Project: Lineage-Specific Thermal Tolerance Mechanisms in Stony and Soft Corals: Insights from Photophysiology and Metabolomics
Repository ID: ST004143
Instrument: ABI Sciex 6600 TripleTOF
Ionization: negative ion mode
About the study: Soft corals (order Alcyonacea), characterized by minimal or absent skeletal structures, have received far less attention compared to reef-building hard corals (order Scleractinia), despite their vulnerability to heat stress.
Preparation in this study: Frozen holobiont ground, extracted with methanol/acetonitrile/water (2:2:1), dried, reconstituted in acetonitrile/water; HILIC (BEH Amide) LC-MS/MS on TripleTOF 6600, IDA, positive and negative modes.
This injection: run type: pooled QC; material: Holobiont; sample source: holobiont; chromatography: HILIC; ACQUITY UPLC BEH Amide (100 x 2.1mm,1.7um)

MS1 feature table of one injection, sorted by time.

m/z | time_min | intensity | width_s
112.015 | 4.87 | 3.5e6 | 9
260.077 | 4.87 | 1.5e6 | 17
316.071 | 4.87 | 1.5e6 | 8
228.072 | 4.87 | 8.3e5 | 9
411.162 | 4.87 | 7.8e5 | 5
328.071 | 4.87 | 7.5e5 | 6
234.041 | 4.87 | 7.0e5 | 40
85.029 | 4.88 | 2.4e6 | 15
194.059 | 4.88 | 1.6e6 | 5
657.320 | 4.88 | 1.3e6 | 5
192.034 | 4.88 | 8.5e5 | 4
306.119 | 4.88 | 8.0e5 | 5
201.088 | 4.89 | 1.2e7 | 4
158.082 | 4.89 | 7.8e6 | 4
300.094 | 4.89 | 6.2e6 | 9
204.088 | 4.89 | 3.9e6 | 4
71.014 | 4.89 | 3.3e6 | 6
377.193 | 4.89 | 1.4e6 | 3
205.083 | 4.89 | 1.2e6 | 4
219.101 | 4.89 | 1.1e6 | 4
230.103 | 4.89 | 1.1e6 | 4
173.036 | 4.89 | 8.7e5 | 16
114.092 | 4.89 | 7.7e5 | 4
193.035 | 4.90 | 1.9e6 | 15
169.062 | 4.90 | 1.8e6 | 13
231.099 | 4.90 | 1.6e6 | 4
99.020 | 4.91 | 1.0e7 | 3
79.030 | 4.91 | 5.9e6 | 3
230.078 | 4.91 | 2.7e6 | 3
399.162 | 4.91 | 2.0e6 | 7
161.046 | 4.91 | 1.9e6 | 16
147.030 | 4.91 | 1.6e6 | 11
242.067 | 4.91 | 1.3e6 | 17
210.054 | 4.91 | 9.1e5 | 4
274.093 | 4.91 | 7.5e5 | 13
220.083 | 4.93 | 1.2e6 | 20
212.068 | 4.93 | 1.1e6 | 4
226.072 | 4.94 | 1.1e7 | 3
91.030 | 4.94 | 1.0e7 | 9
87.020 | 4.94 | 5.6e6 | 32
110.036 | 4.94 | 4.5e6 | 69
486.250 | 4.94 | 3.2e6 | 3
195.811 | 4.94 | 2.8e6 | 7
213.025 | 4.94 | 2.6e6 | 10
212.057 | 4.94 | 2.0e6 | 9
195.045 | 4.94 | 1.3e6 | 4
166.015 | 4.94 | 1.2e6 | 3
73.041 | 4.94 | 1.1e6 | 83
235.073 | 4.94 | 1.0e6 | 4
72.009 | 4.94 | 9.2e5 | 17
237.089 | 4.94 | 8.1e5 | 3
146.036 | 4.94 | 8.0e5 | 24
283.264 | 4.94 | 8.0e5 | 3
161.010 | 4.94 | 7.8e5 | 37
188.057 | 4.94 | 6.6e5 | 19
177.031 | 4.94 | 6.4e5 | 13
191.046 | 4.94 | 6.4e5 | 3
245.114 | 4.95 | 5.9e6 | 3
192.051 | 4.95 | 1.8e6 | 6
233.114 | 4.95 | 1.3e6 | 3
481.166 | 4.95 | 6.4e5 | 3
116.035 | 4.96 | 8.7e5 | 17
458.083 | 4.96 | 8.3e5 | 5
382.097 | 4.96 | 8.2e5 | 5
211.098 | 4.97 | 4.6e6 | 4
174.040 | 4.97 | 3.8e6 | 11
167.108 | 4.97 | 3.7e6 | 3
142.051 | 4.97 | 1.3e6 | 23
313.114 | 4.97 | 1.2e6 | 3
442.105 | 4.97 | 8.7e5 | 5
126.020 | 4.97 | 8.5e5 | 25
367.105 | 4.98 | 5.1e6 | 8
366.109 | 4.98 | 1.3e6 | 8
299.006 | 4.98 | 9.4e5 | 23
138.020 | 4.99 | 4.4e6 | 3
184.062 | 4.99 | 4.1e6 | 3
191.067 | 4.99 | 2.8e6 | 11
111.009 | 4.99 | 2.5e6 | 4
94.030 | 4.99 | 2.0e6 | 4
130.051 | 5.00 | 2.7e6 | 18
156.030 | 5.00 | 1.3e6 | 13
303.156 | 5.00 | 7.3e5 | 4
79.957 | 5.00 | 6.3e5 | 5
286.078 | 5.01 | 2.9e6 | 5
198.044 | 5.01 | 2.1e6 | 3
176.057 | 5.01 | 1.9e6 | 4
101.024 | 5.01 | 1.8e6 | 29
302.056 | 5.01 | 1.4e6 | 6
243.992 | 5.01 | 1.0e6 | 8
136.991 | 5.01 | 9.8e5 | 4
191.020 | 5.01 | 9.0e5 | 27
224.033 | 5.01 | 7.3e5 | 18
90.010 | 5.03 | 6.6e6 | 32
667.140 | 5.03 | 3.9e6 | 3
283.029 | 5.03 | 1.3e6 | 24
325.098 | 5.03 | 1.1e6 | 3
179.056 | 5.03 | 1.0e6 | 11
444.068 | 5.03 | 9.1e5 | 7
294.119 | 5.04 | 8.6e6 | 3
330.096 | 5.04 | 2.1e6 | 3
357.115 | 5.04 | 1.1e6 | 3
289.070 | 5.04 | 8.9e5 | 5
482.169 | 5.04 | 7.9e5 | 3
96.960 | 5.04 | 6.8e5 | 3
332.093 | 5.04 | 6.5e5 | 3
253.093 | 5.05 | 7.7e6 | 5
441.142 | 5.05 | 2.4e6 | 3
215.033 | 5.05 | 1.6e6 | 6
114.020 | 5.06 | 1.8e6 | 313
113.024 | 5.06 | 1.0e6 | 17
99.009 | 5.06 | 9.4e5 | 7
120.009 | 5.07 | 4.3e6 | 3
112.040 | 5.07 | 3.8e6 | 3
301.177 | 5.07 | 2.2e6 | 4
166.051 | 5.07 | 1.9e6 | 3
227.140 | 5.07 | 9.4e5 | 4
154.051 | 5.07 | 7.7e5 | 13
240.088 | 5.07 | 7.4e5 | 3
140.035 | 5.08 | 1.8e6 | 4
162.041 | 5.10 | 3.2e6 | 3
133.992 | 5.10 | 7.6e5 | 3
419.156 | 5.11 | 8.1e5 | 3
236.068 | 5.14 | 8.7e5 | 4
102.056 | 5.15 | 8.1e5 | 3
299.044 | 5.15 | 6.9e5 | 5
181.072 | 5.16 | 5.1e6 | 7
195.811 | 5.16 | 2.9e6 | 7
199.805 | 5.16 | 1.8e6 | 13
106.981 | 5.16 | 6.4e5 | 3
177.040 | 5.17 | 1.3e7 | 16
127.051 | 5.17 | 4.5e6 | 3
254.112 | 5.17 | 2.7e6 | 5
314.121 | 5.17 | 2.4e6 | 5
367.207 | 5.17 | 2.3e6 | 3
330.098 | 5.17 | 2.1e6 | 4
157.098 | 5.17 | 1.6e6 | 6
369.121 | 5.17 | 9.0e5 | 6
163.061 | 5.17 | 8.8e5 | 7
427.216 | 5.17 | 7.4e5 | 3
396.124 | 5.17 | 7.1e5 | 5
99.020 | 5.18 | 1.1e7 | 9
91.030 | 5.18 | 9.4e6 | 12
315.039 | 5.18 | 2.0e6 | 5
209.042 | 5.18 | 7.4e5 | 3
472.110 | 5.18 | 6.6e5 | 5
331.070 | 5.20 | 1.1e7 | 3
168.981 | 5.20 | 7.8e5 | 4
182.032 | 5.20 | 7.7e5 | 3
374.992 | 5.22 | 1.1e6 | 23
168.015 | 5.22 | 1.1e6 | 42
176.057 | 5.22 | 7.4e5 | 5
194.906 | 5.25 | 5.2e6 | 5
199.098 | 5.25 | 1.7e6 | 3
195.906 | 5.25 | 8.2e5 | 6
155.108 | 5.25 | 7.2e5 | 3
159.041 | 5.26 | 4.1e6 | 5
359.014 | 5.26 | 2.5e6 | 23
141.031 | 5.26 | 1.5e6 | 5
343.037 | 5.26 | 1.2e6 | 21
154.966 | 5.27 | 1.7e6 | 4
144.030 | 5.28 | 2.7e6 | 4
170.046 | 5.28 | 1.8e6 | 5
111.009 | 5.28 | 1.7e6 | 4
138.020 | 5.28 | 1.4e6 | 4
441.018 | 5.28 | 6.9e5 | 7
197.808 | 5.29 | 3.9e6 | 3
183.077 | 5.29 | 1.2e6 | 3
99.020 | 5.30 | 1.0e7 | 16
102.020 | 5.30 | 2.1e6 | 4
222.044 | 5.30 | 1.8e6 | 3
204.051 | 5.30 | 1.8e6 | 3
220.046 | 5.30 | 7.8e5 | 10
228.088 | 5.31 | 4.9e6 | 3
256.094 | 5.31 | 3.5e6 | 3
407.000 | 5.31 | 3.2e6 | 4
272.078 | 5.31 | 6.8e5 | 4
101.024 | 5.32 | 2.2e6 | 11
265.094 | 5.32 | 1.0e6 | 3
217.083 | 5.32 | 9.4e5 | 4
229.108 | 5.32 | 9.1e5 | 3
105.019 | 5.32 | 6.4e5 | 20
295.119 | 5.33 | 7.7e6 | 5
226.057 | 5.33 | 6.8e6 | 11
122.976 | 5.33 | 2.4e6 | 3
409.077 | 5.33 | 9.9e5 | 7
393.100 | 5.33 | 9.0e5 | 7
398.167 | 5.34 | 5.9e6 | 4
311.110 | 5.34 | 5.0e6 | 6
289.070 | 5.34 | 4.8e6 | 3
251.129 | 5.34 | 4.4e6 | 4
243.992 | 5.34 | 3.8e6 | 9
112.015 | 5.34 | 3.8e6 | 100
242.035 | 5.34 | 3.1e6 | 10
231.099 | 5.34 | 3.1e6 | 3
313.115 | 5.34 | 2.1e6 | 3
311.122 | 5.34 | 1.3e6 | 7
515.179 | 5.34 | 1.2e6 | 3
99.009 | 5.34 | 1.1e6 | 12
316.088 | 5.34 | 1.1e6 | 3
178.044 | 5.34 | 9.9e5 | 9
415.095 | 5.34 | 9.3e5 | 9
228.055 | 5.34 | 9.1e5 | 11
327.087 | 5.34 | 8.7e5 | 5
145.064 | 5.34 | 7.1e5 | 5
420.136 | 5.34 | 6.9e5 | 4
387.108 | 5.34 | 6.8e5 | 5
265.057 | 5.34 | 6.5e5 | 11
172.025 | 5.34 | 6.5e5 | 6
79.030 | 5.36 | 6.4e6 | 20
145.014 | 5.36 | 2.1e6 | 9
242.043 | 5.36 | 1.7e6 | 3
477.173 | 5.36 | 1.5e6 | 3
302.056 | 5.36 | 1.2e6 | 9
163.025 | 5.36 | 1.2e6 | 13
103.004 | 5.36 | 1.2e6 | 12
166.048 | 5.36 | 7.4e5 | 7
296.099 | 5.36 | 6.6e5 | 4
227.059 | 5.37 | 8.8e5 | 12
491.079 | 5.37 | 7.1e5 | 9
243.008 | 5.38 | 1.1e6 | 4
88.015 | 5.38 | 7.5e5 | 185
202.072 | 5.39 | 9.9e5 | 3
308.060 | 5.39 | 8.8e5 | 15
205.000 | 5.40 | 2.1e6 | 39
257.060 | 5.40 | 1.3e6 | 3
452.179 | 5.41 | 1.3e6 | 3
138.042 | 5.42 | 1.2e7 | 4
359.968 | 5.42 | 1.6e6 | 3
164.022 | 5.42 | 7.2e5 | 3
236.990 | 5.43 | 1.0e6 | 37
384.046 | 5.44 | 1.1e6 | 17
368.069 | 5.44 | 1.0e6 | 17
390.063 | 5.44 | 8.0e5 | 16
185.082 | 5.44 | 6.8e5 | 5
197.808 | 5.47 | 5.5e6 | 3
195.811 | 5.47 | 4.0e6 | 3
199.805 | 5.47 | 2.6e6 | 3
110.025 | 5.48 | 1.8e6 | 5
187.098 | 5.49 | 2.9e6 | 4
232.046 | 5.49 | 1.1e6 | 4
149.046 | 5.51 | 9.5e6 | 4
87.020 | 5.51 | 5.4e6 | 6
137.987 | 5.51 | 1.1e6 | 3
240.018 | 5.52 | 8.3e5 | 3
116.929 | 5.53 | 9.5e6 | 4
259.013 | 5.53 | 7.0e5 | 3
359.014 | 5.54 | 1.5e6 | 11
117.929 | 5.54 | 1.1e6 | 6
154.947 | 5.54 | 7.9e5 | 5
343.037 | 5.54 | 7.8e5 | 9
194.906 | 5.55 | 8.8e6 | 5
195.906 | 5.55 | 1.5e6 | 5
172.958 | 5.55 | 1.4e6 | 6
245.043 | 5.56 | 5.9e6 | 3
160.062 | 5.56 | 5.1e6 | 5
341.109 | 5.56 | 3.2e6 | 3
156.030 | 5.58 | 1.5e6 | 3
134.895 | 5.58 | 7.6e5 | 8
228.099 | 5.59 | 6.4e5 | 3
144.067 | 5.60 | 1.2e7 | 5
99.020 | 5.60 | 1.0e7 | 4
91.030 | 5.60 | 8.7e6 | 6
87.020 | 5.60 | 5.5e6 | 19
301.140 | 5.60 | 4.3e6 | 3
140.072 | 5.61 | 6.5e6 | 3
184.062 | 5.61 | 2.0e6 | 4
685.160 | 5.64 | 8.5e5 | 3
587.183 | 5.65 | 1.5e7 | 4
99.020 | 5.65 | 9.3e6 | 7
180.064 | 5.66 | 2.3e6 | 3
487.253 | 5.66 | 6.2e5 | 9
165.019 | 5.67 | 5.5e6 | 4
334.838 | 5.67 | 2.9e6 | 7
121.030 | 5.67 | 1.6e6 | 4
114.980 | 5.67 | 1.3e6 | 7
352.867 | 5.67 | 7.9e5 | 7
742.778 | 5.67 | 7.1e5 | 7
236.861 | 5.69 | 7.1e6 | 7
232.046 | 5.69 | 4.1e6 | 3
294.903 | 5.69 | 3.3e6 | 7
392.880 | 5.69 | 2.9e6 | 8
350.869 | 5.69 | 2.9e6 | 7
252.892 | 5.69 | 2.5e6 | 6
238.859 | 5.69 | 1.5e6 | 6
448.846 | 5.69 | 1.3e6 | 7
686.811 | 5.69 | 1.1e6 | 8
336.836 | 5.69 | 8.0e5 | 7
628.769 | 5.69 | 7.5e5 | 8
530.792 | 5.69 | 7.3e5 | 7
254.891 | 5.69 | 6.2e5 | 7
91.030 | 5.70 | 8.3e6 | 4
180.030 | 5.70 | 5.7e6 | 11
226.072 | 5.70 | 5.4e6 | 3
160.062 | 5.70 | 4.3e6 | 5
588.834 | 5.70 | 1.8e6 | 8
486.250 | 5.70 | 1.7e6 | 4
490.857 | 5.70 | 1.5e6 | 9
546.824 | 5.70 | 1.3e6 | 9
644.801 | 5.70 | 1.1e6 | 8
432.815 | 5.70 | 1.0e6 | 7
166.015 | 5.70 | 9.7e5 | 10
296.901 | 5.70 | 6.8e5 | 7
470.255 | 5.70 | 6.3e5 | 7
88.040 | 5.71 | 1.1e6 | 11
159.030 | 5.72 | 2.5e6 | 15
726.746 | 5.72 | 6.7e5 | 9
99.009 | 5.73 | 1.1e6 | 21
198.992 | 5.75 | 2.5e6 | 3
138.971 | 5.75 | 2.5e6 | 3
189.031 | 5.77 | 9.5e5 | 17
94.981 | 5.77 | 8.9e5 | 16
194.906 | 5.77 | 8.2e5 | 4
144.067 | 5.80 | 8.3e6 | 7
157.098 | 5.80 | 1.7e6 | 5
163.025 | 5.80 | 1.1e6 | 18
218.031 | 5.80 | 9.8e5 | 3
243.018 | 5.80 | 8.8e5 | 4
165.041 | 5.80 | 6.8e5 | 24
99.020 | 5.81 | 1.0e7 | 6
167.046 | 5.81 | 7.9e6 | 3
193.035 | 5.81 | 2.6e6 | 7
184.109 | 5.81 | 7.6e5 | 5
197.057 | 5.82 | 8.8e6 | 3
158.046 | 5.82 | 8.7e6 | 6
170.046 | 5.82 | 3.3e6 | 3
319.115 | 5.82 | 1.8e6 | 3
301.140 | 5.82 | 9.2e5 | 3
157.062 | 5.83 | 2.4e6 | 5
146.082 | 5.83 | 1.6e6 | 4
202.120 | 5.83 | 1.4e6 | 16
220.119 | 5.83 | 1.2e6 | 4
115.051 | 5.84 | 2.4e6 | 307
285.028 | 5.84 | 9.0e5 | 7
195.051 | 5.84 | 8.6e5 | 21
99.020 | 5.85 | 9.9e6 | 3
161.960 | 5.85 | 6.7e5 | 3
212.068 | 5.85 | 6.6e5 | 9
495.183 | 5.86 | 6.4e5 | 3
106.041 | 5.87 | 7.3e6 | 38
149.072 | 5.88 | 8.6e6 | 5
87.020 | 5.88 | 5.9e6 | 3
82.041 | 5.88 | 5.4e6 | 20
145.014 | 5.88 | 4.4e6 | 5
101.024 | 5.88 | 3.6e6 | 7
325.089 | 5.88 | 2.3e6 | 5
509.188 | 5.88 | 2.3e6 | 3
525.161 | 5.88 | 2.1e6 | 3
167.083 | 5.88 | 1.3e6 | 5
599.117 | 5.88 | 1.2e6 | 3
225.007 | 5.88 | 1.1e6 | 3
341.077 | 5.88 | 9.6e5 | 4
583.143 | 5.88 | 7.9e5 | 3
341.064 | 5.88 | 7.5e5 | 5
81.046 | 5.88 | 6.6e5 | 7
82.030 | 5.90 | 3.3e6 | 36
325.102 | 5.90 | 2.6e6 | 5
225.088 | 5.90 | 1.8e6 | 5
423.066 | 5.90 | 7.9e5 | 5
407.092 | 5.90 | 7.5e5 | 5
91.030 | 5.91 | 9.1e6 | 16
116.025 | 5.91 | 3.8e6 | 61
108.020 | 5.91 | 2.9e6 | 59
129.019 | 5.91 | 2.1e6 | 9
79.030 | 5.92 | 6.8e6 | 67
110.036 | 5.92 | 4.3e6 | 58
191.056 | 5.92 | 1.1e6 | 11
269.114 | 5.92 | 1.1e6 | 4
103.004 | 5.92 | 7.1e5 | 22
130.051 | 5.94 | 8.9e5 | 13
125.024 | 5.94 | 7.2e5 | 4
193.072 | 5.95 | 5.8e6 | 4
175.061 | 5.95 | 1.3e6 | 5
205.035 | 5.95 | 8.0e5 | 3
187.025 | 5.95 | 6.7e5 | 5
116.929 | 5.96 | 5.6e6 | 7
161.046 | 5.96 | 2.9e6 | 5
343.037 | 5.97 | 6.5e5 | 10
404.105 | 5.99 | 4.2e6 | 3
377.086 | 5.99 | 2.5e6 | 3
401.130 | 5.99 | 8.7e5 | 4
379.082 | 5.99 | 8.5e5 | 3
423.115 | 5.99 | 8.3e5 | 3
286.086 | 5.99 | 6.7e5 | 7
503.162 | 6.03 | 2.0e6 | 4
195.906 | 6.03 | 1.3e6 | 11
236.990 | 6.03 | 9.3e5 | 15
171.041 | 6.03 | 8.2e5 | 8
176.093 | 6.03 | 7.3e5 | 14
116.929 | 6.04 | 6.9e6 | 5
205.000 | 6.04 | 1.8e6 | 17
359.015 | 6.04 | 1.3e6 | 10
179.056 | 6.04 | 8.8e5 | 7
194.906 | 6.05 | 8.1e6 | 11
117.929 | 6.05 | 8.1e5 | 13
99.020 | 6.06 | 1.0e7 | 9
164.035 | 6.06 | 7.1e5 | 23
191.020 | 6.07 | 3.9e6 | 3
145.014 | 6.07 | 2.8e6 | 4
74.025 | 6.07 | 1.1e6 | 192
82.041 | 6.08 | 4.7e6 | 5
